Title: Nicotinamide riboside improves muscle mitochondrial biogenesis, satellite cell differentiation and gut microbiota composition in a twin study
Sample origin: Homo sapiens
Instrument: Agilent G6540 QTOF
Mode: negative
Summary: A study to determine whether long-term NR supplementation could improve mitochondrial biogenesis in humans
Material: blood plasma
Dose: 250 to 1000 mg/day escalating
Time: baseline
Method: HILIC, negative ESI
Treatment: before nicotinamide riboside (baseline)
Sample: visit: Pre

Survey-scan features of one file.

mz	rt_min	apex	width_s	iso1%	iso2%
815.006	11.67	9.4e2	35	-	-
310.995	11.67	8.7e2	6	-	-
909.008	11.67	8.4e2	48	-	-
486.994	11.68	1.3e3	13	-	-
663.001	11.68	1.2e3	23	-	-
643.001	11.68	1.1e3	26	-	-
499.001	11.68	1.1e3	5	-	-
739.007	11.68	1.1e3	21	-	-
658.998	11.68	9.9e2	13	-	-
330.994	11.68	9.5e2	20	-	-
280.986	11.68	9.0e2	13	-	-
329.001	11.68	8.4e2	6	-	-
975.014	11.68	8.0e2	5	-	-
733.002	11.69	1.3e3	39	-	-
552.996	11.69	1.2e3	17	-	-
527.002	11.69	1.2e3	11	-	-
824.998	11.69	9.9e2	6	-	-
291.000	11.69	9.6e2	9	-	-
578.999	11.70	1.2e3	40	-	-
591.000	11.70	1.2e3	5	-	-
502.999	11.70	1.2e3	22	-	-
645.007	11.70	1.1e3	8	-	-
789.007	11.70	1.0e3	7	-	-
224.996	11.70	9.2e2	20	-	-
891.001	11.70	8.3e2	4	-	-
490.992	11.71	1.3e3	8	-	-
424.992	11.71	1.1e3	13	-	-
793.008	11.71	9.6e2	7	-	-
362.991	11.72	1.2e3	20	-	-
829.002	11.72	1.0e3	32	-	-
719.006	11.72	1.0e3	8	-	-
803.004	11.72	8.5e2	30	-	-
598.998	11.73	1.3e3	11	-	-
640.993	11.73	1.2e3	4	-	-
388.995	11.73	1.2e3	9	-	-
383.001	11.73	1.2e3	6	-	-
463.001	11.73	1.1e3	6	-	-
783.005	11.73	1.1e3	31	-	-
711.008	11.73	9.6e2	4	-	-
857.007	11.73	8.9e2	20	-	-
609.000	11.74	1.2e3	34	-	-
624.997	11.74	1.2e3	6	-	-
398.997	11.74	1.1e3	40	-	-
316.987	11.74	1.1e3	14	-	-
592.996	11.74	1.0e3	10	-	-
246.997	11.74	1.0e3	6	-	-
821.006	11.74	1.0e3	34	-	-
701.004	11.75	1.2e3	48	-	-
743.006	11.75	1.1e3	8	-	-
222.998	11.75	1.1e3	12	-	-
278.990	11.75	1.1e3	20	-	-
791.005	11.75	1.1e3	70	-	-
817.011	11.75	8.3e2	7	-	-
518.994	11.77	1.1e3	18	-	-
336.990	11.77	1.1e3	6	-	-
789.000	11.77	1.1e3	17	-	-
290.989	11.77	9.8e2	6	-	-
792.994	11.77	9.2e2	3	-	-
971.013	11.77	8.8e2	29	-	-
895.006	11.77	8.1e2	12	-	-
685.001	11.78	1.1e3	70	-	-
625.006	11.78	1.1e3	7	-	-
288.993	11.78	1.1e3	12	-	-
739.007	11.78	9.6e2	10	-	-
272.996	11.78	9.4e2	10	-	-
875.008	11.78	9.1e2	7	-	-
708.998	11.78	9.0e2	16	-	-
293.177	11.78	8.5e2	20	-	-
840.998	11.78	8.4e2	4	-	-
1065.003	11.78	8.4e2	21	-	-
800.996	11.78	7.9e2	9	-	-
632.999	11.79	1.2e3	25	-	-
607.002	11.79	1.1e3	13	-	-
751.004	11.79	1.0e3	73	-	-
484.992	11.79	9.6e2	6	-	-
310.997	11.79	9.2e2	18	-	-
997.010	11.79	8.2e2	25	-	-
424.998	11.80	1.2e3	7	-	-
706.999	11.80	1.0e3	8	-	-
905.009	11.80	9.8e2	61	-	-
510.996	11.81	1.2e3	30	-	-
487.000	11.81	1.1e3	7	-	-
693.003	11.81	1.1e3	54	-	-
378.991	11.81	1.0e3	9	-	-
851.002	11.81	9.5e2	11	-	-
897.000	11.81	8.7e2	4	-	-
885.005	11.81	8.4e2	37	-	-
286.981	11.82	1.0e3	7	-	-
520.993	11.82	1.0e3	6	-	-
688.995	11.82	1.0e3	12	-	-
168.991	11.82	9.6e2	13	-	-
847.007	11.82	9.3e2	59	-	-
915.009	11.82	8.8e2	31	-	-
372.999	11.83	1.2e3	7	-	-
615.004	11.83	1.1e3	9	-	-
681.005	11.83	1.1e3	18	-	-
556.990	11.83	9.6e2	6	-	-
695.002	11.84	1.2e3	42	-	-
348.997	11.84	1.2e3	11	-	-
480.994	11.84	1.2e3	4	-	-
442.998	11.84	1.1e3	9	-	-
619.005	11.84	1.1e3	10	-	-
764.999	11.84	1.1e3	3	-	-
537.004	11.84	1.1e3	9	-	-
701.011	11.84	1.1e3	9	-	-
812.997	11.84	1.1e3	10	-	-
761.004	11.84	9.9e2	42	-	-
703.002	11.84	9.6e2	36	-	-
869.013	11.84	8.0e2	12	-	-
1021.008	11.85	8.1e2	20	-	-
406.998	11.86	1.3e3	8	-	-
492.997	11.86	1.2e3	16	39	-
839.007	11.86	1.1e3	56	-	-
370.998	11.86	1.1e3	6	-	-
561.002	11.86	9.8e2	12	-	-
801.009	11.86	9.8e2	16	-	-
625.001	11.86	9.3e2	15	-	-
336.995	11.87	1.2e3	6	-	-
474.996	11.87	1.2e3	11	-	-
727.006	11.87	1.2e3	13	-	-
741.008	11.87	8.3e2	8	-	-
667.002	11.88	1.1e3	29	-	-
687.009	11.88	1.1e3	7	-	-
507.000	11.88	1.1e3	7	-	-
843.003	11.88	8.4e2	14	-	-
286.992	11.88	8.2e2	6	-	-
789.009	11.89	1.0e3	9	-	-
342.996	11.89	9.6e2	9	-	-
775.013	11.89	9.1e2	9	-	-
823.008	11.89	8.0e2	12	-	-
478.995	11.90	1.2e3	32	-	-
665.001	11.90	1.2e3	21	-	-
544.997	11.90	1.2e3	37	-	-
871.004	11.90	1.0e3	13	-	-
891.006	11.90	8.9e2	37	-	-
238.996	11.90	8.6e2	18	-	-
288.996	11.91	1.0e3	7	-	-
364.994	11.91	1.0e3	17	-	-
717.010	11.91	8.7e2	6	-	-
366.993	11.91	8.6e2	10	-	-
805.005	11.92	1.1e3	13	-	-
738.996	11.92	9.2e2	12	-	-
877.016	11.92	8.5e2	4	-	-
747.004	11.93	1.2e3	6	-	-
845.003	11.93	9.3e2	33	-	-
662.996	11.93	9.3e2	3	-	-
330.995	11.93	9.0e2	10	-	-
749.008	11.93	8.6e2	9	-	-
212.995	11.94	1.2e3	17	-	-
590.996	11.94	1.1e3	15	-	-
585.000	11.94	1.0e3	9	-	-
354.997	11.94	1.0e3	4	-	-
793.006	11.94	8.8e2	8	-	-
290.996	11.94	8.8e2	13	-	-
259.002	11.95	1.2e3	11	-	-
428.994	11.95	1.2e3	16	-	-
644.998	11.95	1.1e3	12	-	-
827.007	11.95	8.8e2	21	-	-
897.010	11.95	8.6e2	43	-	-
506.995	11.96	1.1e3	14	-	-
735.002	11.96	1.1e3	11	-	-
803.005	11.96	1.0e3	29	-	-
613.003	11.97	1.2e3	39	-	-
629.003	11.97	1.2e3	65	-	-
378.992	11.97	1.2e3	7	-	-
530.999	11.97	1.2e3	14	-	-
863.006	11.97	1.0e3	30	-	-
773.010	11.97	1.0e3	13	-	-
280.987	11.98	1.1e3	7	-	-
246.983	11.98	9.1e2	6	-	-
758.994	11.98	9.0e2	4	-	-
876.998	11.98	9.0e2	22	-	-
965.008	11.98	7.9e2	9	-	-
593.001	11.99	1.2e3	26	-	-
588.999	11.99	1.1e3	79	-	-
508.987	11.99	1.1e3	7	-	-
825.004	11.99	1.1e3	20	-	-
682.995	11.99	9.2e2	6	-	-
633.004	12.00	1.2e3	6	-	-
474.999	12.00	1.1e3	7	-	-
785.002	12.00	1.1e3	7	-	-
709.009	12.00	9.6e2	7	-	-
903.004	12.00	8.5e2	29	-	-
769.005	12.01	1.2e3	27	-	-
1033.011	12.01	9.0e2	37	-	-
348.995	12.02	1.1e3	32	-	-
412.996	12.02	1.0e3	9	-	-
781.008	12.02	9.9e2	10	-	-
742.997	12.02	8.4e2	8	-	-
476.991	12.03	1.1e3	9	-	-
763.000	12.03	1.1e3	26	-	-
819.002	12.03	9.0e2	27	-	-
843.004	12.03	8.2e2	9	-	-
336.987	12.04	1.1e3	12	-	-
618.999	12.04	1.1e3	8	-	-
620.995	12.04	1.0e3	7	-	-
911.006	12.04	8.7e2	15	-	-
519.002	12.05	1.1e3	6	-	-
462.997	12.05	1.1e3	12	-	-
180.990	12.05	1.0e3	40	-	-
362.995	12.05	1.0e3	5	-	-
240.992	12.05	9.5e2	10	-	-
242.989	12.05	9.3e2	19	-	-
931.010	12.05	8.2e2	45	-	-
708.996	12.06	1.2e3	7	-	-
450.997	12.06	1.2e3	9	-	-
294.990	12.06	1.2e3	4	-	-
717.005	12.06	1.2e3	9	-	-
236.982	12.06	1.1e3	14	-	-
659.004	12.07	1.2e3	40	-	-
474.992	12.07	1.1e3	12	-	-
291.001	12.07	1.1e3	4	-	-
765.006	12.07	1.0e3	17	-	-
113.989	12.07	9.6e2	19	-	-
342.992	12.07	9.1e2	3	-	-
380.994	12.08	1.1e3	22	-	-
492.991	12.08	1.0e3	6	-	-
627.006	12.08	9.7e2	5	-	-
366.992	12.08	9.2e2	7	-	-
893.004	12.08	8.5e2	20	-	-
943.010	12.08	8.2e2	13	-	-
871.019	12.08	8.0e2	3	-	-
476.997	12.09	1.2e3	13	-	-
726.999	12.09	1.1e3	5	-	-
751.014	12.09	1.1e3	4	-	-
444.997	12.09	1.0e3	10	-	-
606.998	12.09	9.6e2	12	-	-
436.992	12.10	1.2e3	11	-	-
542.997	12.10	1.1e3	42	-	-
755.003	12.10	1.0e3	21	-	-
658.992	12.10	1.0e3	6	-	-
272.995	12.10	1.0e3	10	-	-
801.003	12.10	9.5e2	14	-	-
789.002	12.10	9.4e2	10	-	-
732.998	12.10	9.3e2	11	44	-
837.001	12.10	8.5e2	9	-	-
847.005	12.10	8.4e2	14	-	-
260.995	12.10	7.9e2	12	-	-
274.992	12.11	1.2e3	8	-	-
437.000	12.11	1.2e3	6	-	-
512.997	12.11	1.2e3	12	-	-
642.996	12.11	1.2e3	9	-	-
741.002	12.11	1.1e3	19	-	-
763.012	12.11	1.0e3	6	-	-
989.007	12.11	8.2e2	28	-	-
576.998	12.12	1.3e3	43	-	-
713.009	12.12	8.3e2	4	-	-
282.994	12.12	8.1e2	8	-	-
671.001	12.13	1.1e3	42	-	-
258.997	12.13	1.1e3	6	-	-
320.997	12.13	1.0e3	38	-	-
510.993	12.13	9.4e2	6	-	-
278.992	12.13	8.6e2	18	-	-
895.005	12.13	8.6e2	20	-	-
915.016	12.13	8.2e2	5	-	-
362.994	12.14	1.2e3	10	-	-
613.000	12.14	1.2e3	32	-	-
582.992	12.14	1.2e3	10	-	-
743.002	12.14	1.0e3	9	-	-
881.003	12.14	9.5e2	45	-	-
328.996	12.14	8.5e2	13	-	-
470.993	12.15	1.2e3	15	-	-
606.999	12.15	1.1e3	20	-	-
689.008	12.15	1.0e3	13	-	-
560.994	12.16	1.1e3	5	-	-
424.996	12.16	1.0e3	20	-	-
530.999	12.17	1.2e3	20	-	-
286.982	12.17	1.2e3	7	-	-
330.999	12.17	1.1e3	12	-	-
514.994	12.17	1.0e3	6	-	-
883.007	12.17	9.7e2	30	-	-
813.005	12.17	9.7e2	28	-	-
909.010	12.17	8.9e2	19	-	-
813.013	12.18	9.3e2	13	-	-
763.000	12.18	9.2e2	10	-	-
781.008	12.18	9.1e2	19	-	-
771.006	12.18	8.6e2	13	-	-
845.010	12.18	8.2e2	11	-	-
581.003	12.19	1.2e3	29	-	-
725.003	12.19	1.1e3	28	-	-
412.991	12.19	1.1e3	8	-	-
119.036	12.19	9.6e2	26	-	-
949.017	12.19	8.8e2	5	-	-
1055.017	12.19	8.4e2	9	-	-
858.999	12.19	8.2e2	18	-	-
352.986	12.20	1.3e3	5	-	-
444.990	12.20	1.2e3	7	-	-
558.990	12.20	1.1e3	4	-	-
250.996	12.20	1.0e3	7	-	-
483.003	12.20	1.0e3	4	-	-
843.006	12.20	9.2e2	17	-	-
280.992	12.21	1.1e3	9	-	-
626.997	12.21	1.1e3	18	-	-
518.996	12.21	1.1e3	10	-	-
684.996	12.21	1.1e3	10	-	-
284.996	12.21	8.8e2	18	-	-
494.995	12.22	1.3e3	31	-	-
340.992	12.22	1.1e3	5	-	-
716.998	12.22	9.9e2	10	-	-
236.979	12.22	9.0e2	9	-	-
927.008	12.22	8.2e2	19	-	-
370.998	12.23	1.2e3	7	-	-
641.002	12.23	1.1e3	39	-	-
476.989	12.23	9.3e2	7	-	-
316.992	12.24	1.1e3	6	-	-
749.000	12.24	1.1e3	27	-	-
759.001	12.24	1.1e3	6	-	-
799.003	12.24	1.0e3	38	-	-
524.996	12.24	1.0e3	15	-	-
747.007	12.24	9.8e2	6	-	-
667.000	12.24	9.8e2	4	-	-
226.996	12.25	1.2e3	6	-	-
484.998	12.25	1.2e3	10	-	-
412.997	12.25	1.0e3	9	-	-
479.003	12.25	1.0e3	7	-	-
234.985	12.25	9.4e2	12	-	-
995.004	12.25	7.9e2	17	-	-
592.997	12.26	1.2e3	10	-	-
247.001	12.26	9.6e2	4	-	-
238.995	12.26	8.1e2	12	-	-
941.007	12.26	8.1e2	35	-	-
382.996	12.27	1.2e3	15	-	-
456.990	12.27	1.0e3	7	-	-
825.000	12.27	1.0e3	8	-	-
250.993	12.27	9.8e2	11	-	-
298.996	12.27	8.7e2	10	-	-
474.998	12.28	1.2e3	7	-	-
587.000	12.28	1.2e3	34	-	-
502.994	12.28	1.1e3	8	-	-
710.996	12.28	1.1e3	12	-	-
324.998	12.29	1.2e3	6	-	-
666.994	12.29	1.1e3	8	-	-
342.996	12.31	1.1e3	6	-	-
916.997	12.31	8.9e2	7	-	-
894.998	12.31	7.9e2	10	-	-
372.991	12.32	1.3e3	6	-	-
339.000	12.32	1.2e3	5	-	-
600.995	12.32	1.1e3	10	-	-
380.989	12.32	8.8e2	4	-	-
240.993	12.32	8.6e2	5	-	-
807.009	12.32	8.5e2	9	-	-
526.996	12.33	1.1e3	20	-	-
286.991	12.33	9.5e2	6	-	-
851.006	12.33	8.6e2	21	-	-
498.996	12.34	1.3e3	20	-	-
399.000	12.34	1.1e3	8	-	-
604.994	12.34	9.8e2	7	-	-
527.002	12.34	9.6e2	4	-	-
911.013	12.34	9.3e2	7	-	-
696.998	12.34	8.8e2	11	-	-
857.011	12.34	8.7e2	20	-	-
803.011	12.34	8.4e2	9	-	-
583.000	12.35	1.2e3	29	-	-
572.996	12.35	1.2e3	32	-	-
727.005	12.35	1.2e3	17	-	-
394.995	12.35	1.1e3	5	-	-
288.994	12.35	1.0e3	10	-	-
385.000	12.36	1.1e3	5	-	-
380.997	12.36	1.1e3	4	-	-
280.993	12.36	8.4e2	4	-	-
644.995	12.37	1.2e3	13	-	-
775.001	12.37	1.1e3	32	-	-
717.007	12.37	9.4e2	5	-	-
246.982	12.37	9.0e2	17	-	-
821.006	12.37	8.5e2	12	-	-
525.002	12.38	1.2e3	9	-	-
230.988	12.38	1.2e3	5	-	-
424.999	12.38	9.6e2	5	-	-
613.006	12.39	1.2e3	4	-	-
456.997	12.40	1.2e3	6	-	-
291.007	12.40	1.0e3	4	-	-
721.014	12.41	9.6e2	9	-	-
550.992	12.42	1.2e3	5	-	-
399.003	12.42	1.1e3	5	-	-
381.000	12.43	8.8e2	2	-	-
903.002	12.43	8.0e2	6	-	-
506.996	12.44	1.1e3	7	-	-
659.000	12.44	8.6e2	13	-	-
436.996	12.46	1.2e3	15	-	-
